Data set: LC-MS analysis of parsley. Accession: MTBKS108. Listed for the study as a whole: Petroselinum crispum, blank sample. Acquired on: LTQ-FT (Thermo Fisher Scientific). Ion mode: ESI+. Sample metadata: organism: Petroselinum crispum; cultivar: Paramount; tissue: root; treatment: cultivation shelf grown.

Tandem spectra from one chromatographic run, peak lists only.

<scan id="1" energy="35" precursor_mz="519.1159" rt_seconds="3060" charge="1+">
<masses>271.085</masses>
<heights>10000</heights>
</scan>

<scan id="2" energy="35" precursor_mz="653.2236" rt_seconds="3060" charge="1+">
<masses>323.173 623.089 313.088 325.185 311.169 295.178 605.167 291.266 401.264 587.247 635.186 341.080 419.303 617.212 365.223 431.302 271.111 283.201 437.207 521.192 335.231 279.159 599.307 309.190 377.244 272.177 347.277 273.193</masses>
<heights>10000 6982 6504 5342 4465 4109 2155 2151 2053 2041 1927 1887 1390 1382 1109 957 945 939 835 819 765 662 645 634 572 561 525 515</heights>
</scan>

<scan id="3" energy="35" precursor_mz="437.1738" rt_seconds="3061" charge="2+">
<masses>362.872 427.347 428.244 398.844 308.126 371.848 564.287 565.242 363.733 582.269 307.029 742.266 405.678 547.330 418.364 566.330 145.032 417.210 724.355 179.004 546.227 353.881 372.714</masses>
<heights>10000 8857 8232 5137 4709 3569 3530 2185 1946 1425 1182 969 635 610 594 551 549 518 497 457 428 412 403</heights>
</scan>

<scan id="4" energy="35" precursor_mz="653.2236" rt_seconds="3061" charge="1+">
<masses>637.191 625.234 325.174 324.278 619.311 315.176 296.946 369.056 327.249 313.071 323.261 273.140 433.328 475.474 624.249 314.109 584.025 296.181 601.461 645.580 291.231 465.285 439.174 390.016 335.147 312.291 392.336 341.241</masses>
<heights>10000 6816 6362 5161 4600 2954 2756 2749 2324 2289 2251 2000 1854 1606 1589 1458 1411 1395 1366 1350 1324 1248 1238 1157 1139 1056 1001 974</heights>
</scan>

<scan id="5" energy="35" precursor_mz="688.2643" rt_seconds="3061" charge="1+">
<masses>652.969 669.365 623.167 658.292 670.231 644.681 653.795 660.595 548.335 511.229 655.401 540.318 606.903 625.198 558.384 602.181 372.097 626.305 643.390 314.892 671.523 437.782 639.137 329.169 413.020 621.220 318.048 567.394</masses>
<heights>10000 7188 5166 4980 3992 3386 3052 2849 2456 2183 2106 1932 1763 1760 1758 1429 1428 1343 1343 1340 1340 1254 1254 1178 1166 1166 1163 1096</heights>
</scan>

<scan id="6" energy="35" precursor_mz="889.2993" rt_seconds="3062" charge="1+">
<masses>871.300 742.568 870.272 759.870 823.225 853.773 746.307 839.233 617.836 758.092 339.172 437.079 813.314 612.965 385.854 582.315 517.596 707.528 737.993 412.904 646.225 643.236 856.530 467.376 760.639 649.037 863.381 623.116</masses>
<heights>10000 6094 4124 4043 3923 2834 2666 2487 1849 1794 1495 1489 1488 1484 1399 1399 1388 1309 1309 1217 1146 1127 1125 1122 1080 1035 1032 1021</heights>
</scan>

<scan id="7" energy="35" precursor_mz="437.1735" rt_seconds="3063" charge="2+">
<masses>362.842 427.419 398.856 308.096 564.308 371.798 428.232 565.259 363.748 307.098 742.260 724.372 417.301 179.016 418.389 546.263 547.213 309.084</masses>
<heights>10000 8154 4819 3464 2913 2134 1707 1592 1027 817 698 594 475 455 443 435 420 415</heights>
</scan>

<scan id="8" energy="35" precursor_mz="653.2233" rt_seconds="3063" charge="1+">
<masses>625.209 325.178 637.399 313.217 311.235 326.218 323.180 272.268 296.219 315.085 297.294 607.159 312.150 314.262 369.238 298.294 505.159 433.333 271.220 619.393 334.244 383.199 457.056 501.337 246.916 335.318 526.178 230.133</masses>
<heights>10000 8647 6826 5796 4709 4277 3621 2527 2069 2028 1960 1840 1722 1715 1639 1492 1448 1410 1372 1151 1138 1137 1125 1014 1012 952 952 952</heights>
</scan>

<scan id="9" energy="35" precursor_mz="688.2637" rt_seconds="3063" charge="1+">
<masses>653.101 669.391 670.203 623.123 657.532 380.356 540.357 651.185 558.329 589.582 437.063 354.366 671.711 502.148 459.065 670.805 623.747 398.977 494.414 313.272 604.996 578.986 582.267 498.329 359.297 527.384 557.527 275.164</masses>
<heights>10000 3030 2312 1660 1583 1148 1035 922 898 854 736 690 688 659 657 630 621 616 556 555 522 521 488 454 452 452 448 421</heights>
</scan>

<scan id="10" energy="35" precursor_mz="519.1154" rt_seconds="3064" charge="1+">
<masses>271.076 433.220</masses>
<heights>10000 403</heights>
</scan>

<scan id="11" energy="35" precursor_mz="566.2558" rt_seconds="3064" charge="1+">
<masses>259.183 548.342 491.259 271.132 419.295 388.235 433.151 272.114 463.312 318.163 445.262 434.222 205.060 547.360 530.417 437.240 428.305 257.062 274.151 292.280 370.281</masses>
<heights>10000 4585 3459 2056 1638 1350 1005 928 767 666 640 601 539 500 495 484 457 447 424 407 400</heights>
</scan>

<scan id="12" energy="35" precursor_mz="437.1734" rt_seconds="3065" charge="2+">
<masses>362.819 427.325 398.847 308.129 564.266 371.889 428.225 742.273 565.223 363.767 417.221 724.368 547.248 307.154</masses>
<heights>10000 4573 3923 2971 2422 1945 1544 1018 894 859 607 571 503 448</heights>
</scan>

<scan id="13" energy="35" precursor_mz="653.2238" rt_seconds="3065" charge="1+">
<masses>637.242 323.998 607.488 521.112 312.382 339.245 479.398 543.518 313.313 273.102 523.190 325.284 594.139 619.337 588.038 623.293 405.277 639.350 369.045 253.071 640.182 291.885 566.329 625.387 351.420 601.194 353.336 450.082</masses>
<heights>10000 5928 4683 3801 3342 2686 2671 2372 2289 2271 2197 2061 1714 1594 1483 1411 1384 1278 1191 1079 1069 1068 999 999 987 931 862 862</heights>
</scan>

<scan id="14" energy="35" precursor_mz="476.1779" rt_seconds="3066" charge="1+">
<masses>211.005 319.161 169.956 441.068 459.225 423.083 458.396 179.078 405.111 154.952</masses>
<heights>10000 2993 2178 1921 1543 1018 947 884 800 627</heights>
</scan>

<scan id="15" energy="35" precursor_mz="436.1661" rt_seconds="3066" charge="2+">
<masses>362.676 397.714 398.557 308.211 370.845 427.233 371.827 564.336 417.365 740.404 794.368 426.380 742.347 546.337 427.860 562.347 724.343 418.400 563.589 129.948 267.149 741.428</masses>
<heights>10000 5029 4165 2463 2172 2039 1666 1566 1277 1215 983 971 804 717 679 548 547 461 426 424 418 415</heights>
</scan>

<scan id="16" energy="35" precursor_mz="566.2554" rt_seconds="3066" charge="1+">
<masses>259.157 548.201 271.078 491.337 419.235 433.161 388.349 272.181 463.296 437.320 434.213 445.262 318.216 274.191 428.195 530.378 520.453 538.178 205.194</masses>
<heights>10000 5327 3164 3064 1578 1472 1447 1194 724 703 695 680 638 573 479 464 434 421 414</heights>
</scan>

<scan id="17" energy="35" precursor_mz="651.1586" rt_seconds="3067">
<masses>271.108 519.137 565.109 433.105</masses>
<heights>10000 6533 632 573</heights>
</scan>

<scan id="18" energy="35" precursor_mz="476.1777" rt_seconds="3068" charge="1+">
<masses>211.000 319.099 441.079 170.070 459.207 458.312 179.050 423.202 155.022 404.961 448.150</masses>
<heights>10000 2146 1550 1372 1334 1207 779 731 407 406 403</heights>
</scan>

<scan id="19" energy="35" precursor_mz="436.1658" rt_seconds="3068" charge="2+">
<masses>362.711 397.864 427.334 308.216 398.738 564.210 371.768 370.808 742.219 417.313 426.618 418.355 724.486 179.039</masses>
<heights>10000 3174 3105 3025 2930 2249 1458 1081 931 854 637 558 508 487</heights>
</scan>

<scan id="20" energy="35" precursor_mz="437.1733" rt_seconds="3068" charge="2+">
<masses>428.252 363.787 582.187 363.114 399.484 308.135 145.070</masses>
<heights>10000 2278 1244 957 495 491 479</heights>
</scan>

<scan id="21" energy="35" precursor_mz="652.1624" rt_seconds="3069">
<masses>271.083 519.181 272.083 520.279 565.083 433.184</masses>
<heights>10000 7070 1560 1388 642 404</heights>
</scan>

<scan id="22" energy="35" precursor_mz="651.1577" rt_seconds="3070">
<masses>271.078 519.128 565.092 433.200</masses>
<heights>10000 6733 514 513</heights>
</scan>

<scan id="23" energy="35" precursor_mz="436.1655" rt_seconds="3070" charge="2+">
<masses>362.702 397.819 398.668 308.237 427.242 371.717 564.309 742.345 370.777 417.261 426.388 740.273 724.297 179.019 427.890 418.293 130.023 353.943 794.326 546.265</masses>
<heights>10000 4258 3325 3049 2544 2079 1844 978 946 907 873 793 687 581 498 492 486 461 451 419</heights>
</scan>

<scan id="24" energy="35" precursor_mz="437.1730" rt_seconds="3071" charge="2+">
<masses>428.237 363.804 363.134 582.157 399.380 372.469 308.098 405.656 145.049</masses>
<heights>10000 2328 1383 1270 927 876 646 446 440</heights>
</scan>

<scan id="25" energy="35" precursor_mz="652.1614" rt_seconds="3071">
<masses>271.114 519.120 520.220 272.098 565.121 433.127</masses>
<heights>10000 6333 1528 1456 647 405</heights>
</scan>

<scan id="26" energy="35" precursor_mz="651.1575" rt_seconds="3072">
<masses>271.083 519.227 565.183 433.204</masses>
<heights>10000 6436 605 513</heights>
</scan>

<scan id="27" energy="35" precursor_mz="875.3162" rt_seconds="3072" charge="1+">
<masses>856.422 745.361 857.364 727.368 728.389 746.340 598.354 744.613 713.508 712.419 726.713 866.086 580.402 616.280 567.298 669.935 615.101 597.145 805.645 710.394 617.260 799.357 627.397 420.422 813.137 699.703 863.440 599.438</masses>
<heights>10000 9385 7129 7100 5400 5400 4209 3711 3169 2849 2181 1453 1396 1304 1094 905 890 873 855 809 804 754 753 724 711 653 626 624</heights>
</scan>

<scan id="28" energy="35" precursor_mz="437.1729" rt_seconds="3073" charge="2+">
<masses>428.175 363.527 582.165 399.430 308.134 372.755</masses>
<heights>10000 3169 1048 688 565 527</heights>
</scan>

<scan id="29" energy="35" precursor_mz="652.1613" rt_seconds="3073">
<masses>271.106 519.185 520.192 272.141 565.101 433.121</masses>
<heights>10000 6797 1527 1296 591 419</heights>
</scan>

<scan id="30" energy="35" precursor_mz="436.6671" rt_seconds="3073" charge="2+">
<masses>362.767 398.627 427.322 371.753 308.222 564.220 742.288 179.065 399.386 417.245 418.303 565.282</masses>
<heights>10000 3804 3643 3477 3125 2517 814 470 461 461 436 427</heights>
</scan>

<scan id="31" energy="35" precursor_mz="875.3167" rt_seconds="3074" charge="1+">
<masses>745.308 856.365 857.348 727.457 746.318 713.367 712.355 598.348 728.462 616.099 709.348 744.557 599.387 830.342 597.209 453.251 708.528 799.410 726.731 498.438 565.562 827.337 549.340 548.140 374.219 812.503 710.280 617.648</masses>
<heights>10000 9189 7295 6748 6450 5186 5122 5093 3650 3047 2426 2299 1929 1549 1531 1495 1010 989 977 944 930 739 726 685 648 623 622 610</heights>
</scan>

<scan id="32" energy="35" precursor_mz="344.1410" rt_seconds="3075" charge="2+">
<masses>335.121 274.618 325.286 326.384 548.280 312.322</masses>
<heights>10000 2045 1663 1335 920 409</heights>
</scan>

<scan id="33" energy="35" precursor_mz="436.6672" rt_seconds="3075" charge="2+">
<masses>362.812 371.783 398.692 308.127 427.237 564.227 742.279 427.927 399.358 724.226 565.295 179.043 417.278 418.282</masses>
<heights>10000 3586 3508 2729 2443 2158 943 800 505 495 482 453 450 439</heights>
</scan>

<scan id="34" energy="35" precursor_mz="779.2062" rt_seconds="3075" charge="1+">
<masses>271.148 519.084 531.280 433.245</masses>
<heights>10000 8828 832 463</heights>
</scan>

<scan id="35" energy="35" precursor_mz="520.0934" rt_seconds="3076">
<masses>271.120 272.179 502.355 433.128 434.225 501.342 343.095 476.130</masses>
<heights>10000 7139 1759 1031 997 981 470 466</heights>
</scan>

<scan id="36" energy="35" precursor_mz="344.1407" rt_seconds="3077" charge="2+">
<masses>335.098 274.675 325.347 548.339 326.352</masses>
<heights>10000 3093 1854 1283 1247</heights>
</scan>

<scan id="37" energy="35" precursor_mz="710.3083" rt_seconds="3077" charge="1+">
<masses>552.321 693.388 564.408 666.423 692.339 649.432 635.327 674.383</masses>
<heights>10000 2137 1613 1032 934 668 589 470</heights>
</scan>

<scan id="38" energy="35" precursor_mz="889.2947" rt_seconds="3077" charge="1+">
<masses>871.388 872.529 742.257 490.817 631.418 712.373 613.335 728.509 724.249 835.738 436.291 746.372 761.281 688.384 367.275 442.090 260.232 582.184 587.266 820.666 551.612 810.478 481.344 553.514 760.036 326.189 859.121 718.269</masses>
<heights>10000 3799 2468 1313 1298 1223 1182 1168 1078 1008 934 889 878 831 773 663 659 658 657 657 656 656 545 541 541 540 484 482</heights>
</scan>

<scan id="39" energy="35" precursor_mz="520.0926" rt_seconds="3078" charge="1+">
<masses>271.080 272.052 502.298 433.095 343.185 434.252 501.212 487.186</masses>
<heights>10000 6572 1835 1484 1425 1293 1224 504</heights>
</scan>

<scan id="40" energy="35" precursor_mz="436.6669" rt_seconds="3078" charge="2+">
<masses>362.784 371.760 398.625 308.226 564.233 427.146 427.820 742.320 417.256 724.410 179.032 307.603</masses>
<heights>10000 4500 3623 2781 2559 2256 969 772 589 465 453 412</heights>
</scan>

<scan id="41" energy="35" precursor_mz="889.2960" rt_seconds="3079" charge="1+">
<masses>871.423 760.217 742.423 692.582 872.398 721.669 858.666 860.175 822.767 853.921 799.852 695.287 835.371 597.361 571.489 697.264 761.395 823.706 877.514 548.408 743.329 613.386 339.167 387.241 828.437 531.207 422.241 762.572</masses>
<heights>10000 6689 4011 2888 2698 2546 2158 1948 1741 1676 1592 1437 1367 1307 1182 1115 1113 1098 1047 978 977 974 920 909 908 906 840 775</heights>
</scan>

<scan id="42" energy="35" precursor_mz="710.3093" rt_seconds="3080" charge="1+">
<masses>552.344 693.454 564.242 666.371 692.523 649.393 635.423 648.435 520.511 674.428</masses>
<heights>10000 3513 2517 2128 1311 1135 681 602 426 403</heights>
</scan>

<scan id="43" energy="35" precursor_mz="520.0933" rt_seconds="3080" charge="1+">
<masses>271.075 272.108 502.290 501.233 434.047 343.142 433.013 487.136 475.259 487.836 476.314</masses>
<heights>10000 8198 2798 2183 2174 2061 801 486 461 428 421</heights>
</scan>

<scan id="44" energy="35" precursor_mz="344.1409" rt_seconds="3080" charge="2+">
<masses>335.110 325.308 326.270 274.687 548.367 162.001</masses>
<heights>10000 1887 1749 1743 798 422</heights>
</scan>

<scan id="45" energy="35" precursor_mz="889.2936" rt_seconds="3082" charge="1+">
<masses>870.459 871.330 759.251 760.191 581.484 435.290 853.519 826.442 840.262 271.300 741.544 867.664 616.193 823.320 742.338 614.223 566.356 596.404 813.485 858.199 724.296 806.130 546.984 839.035 726.128 571.140 585.411 809.310</masses>
<heights>10000 5723 3813 3752 2686 2336 2150 1975 1919 1909 1536 1477 1471 1451 1437 1313 1300 1248 1246 1171 1132 1106 986 974 958 906 902 854</heights>
</scan>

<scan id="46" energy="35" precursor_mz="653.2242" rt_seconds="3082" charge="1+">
<masses>272.059 271.082 520.252 521.274 273.180 519.321 635.042 567.318 323.267 313.126 341.151 566.211 435.313 609.434</masses>
<heights>10000 9146 6362 5923 4023 2050 1434 992 978 888 804 483 470 468</heights>
</scan>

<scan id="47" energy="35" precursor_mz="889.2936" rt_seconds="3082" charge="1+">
<masses>871.486 872.382 742.488 597.657 759.446 859.400 562.706 869.452 633.562 853.662 448.956 687.105 675.441 725.579 641.298 803.917 510.871 696.194 416.250 814.803 398.320 348.072 498.399</masses>
<heights>10000 6064 5103 5083 4556 4175 3528 3523 2930 2881 2659 2451 2450 2450 2443 2236 2233 2233 2024 2008 1805 1591 1362</heights>
</scan>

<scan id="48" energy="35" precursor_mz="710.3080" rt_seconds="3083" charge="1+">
<masses>552.341 693.301 666.318 564.192 649.456 692.468 520.379 635.351 648.581 691.378 674.455 403.392</masses>
<heights>10000 5439 4480 2871 2220 1923 1497 999 913 605 513 422</heights>
</scan>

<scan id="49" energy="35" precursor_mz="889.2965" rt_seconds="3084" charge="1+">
<masses>870.655 871.549 760.312 759.516 845.065 271.097 742.475 839.607 727.555 613.153 801.851 657.393 653.283 656.321 704.441 784.038 580.180 563.704 565.302 631.515 817.350 465.410 826.529 834.018 865.193 406.882 497.270 388.672</masses>
<heights>10000 8955 4854 3770 3696 3118 2432 2184 1862 1860 1525 1501 1339 1245 1243 1241 1191 1146 1008 978 880 827 826 826 825 770 770 720</heights>
</scan>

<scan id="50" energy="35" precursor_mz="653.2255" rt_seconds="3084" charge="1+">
<masses>271.040 272.062 521.234 520.143 273.132 519.208 635.267 566.087 313.115 567.175 341.149 323.257 434.209 477.195</masses>
<heights>10000 6943 6274 5400 4111 2515 1080 1019 844 620 574 487 446 433</heights>
</scan>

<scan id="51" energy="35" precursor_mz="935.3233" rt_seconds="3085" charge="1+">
<masses>271.190 433.156 889.228 917.333 727.356 923.278 773.331 787.372 457.074 761.194 852.999 788.425 913.867 337.229 415.289 762.355 899.509 295.050 792.788 890.535 804.269 636.837 738.079 387.179 868.718 388.224 588.372 329.210</masses>
<heights>10000 7251 6802 3567 2991 2286 2068 1893 1067 1055 983 945 906 886 847 808 768 746 658 623 517 515 481 445 443 413 409 408</heights>
</scan>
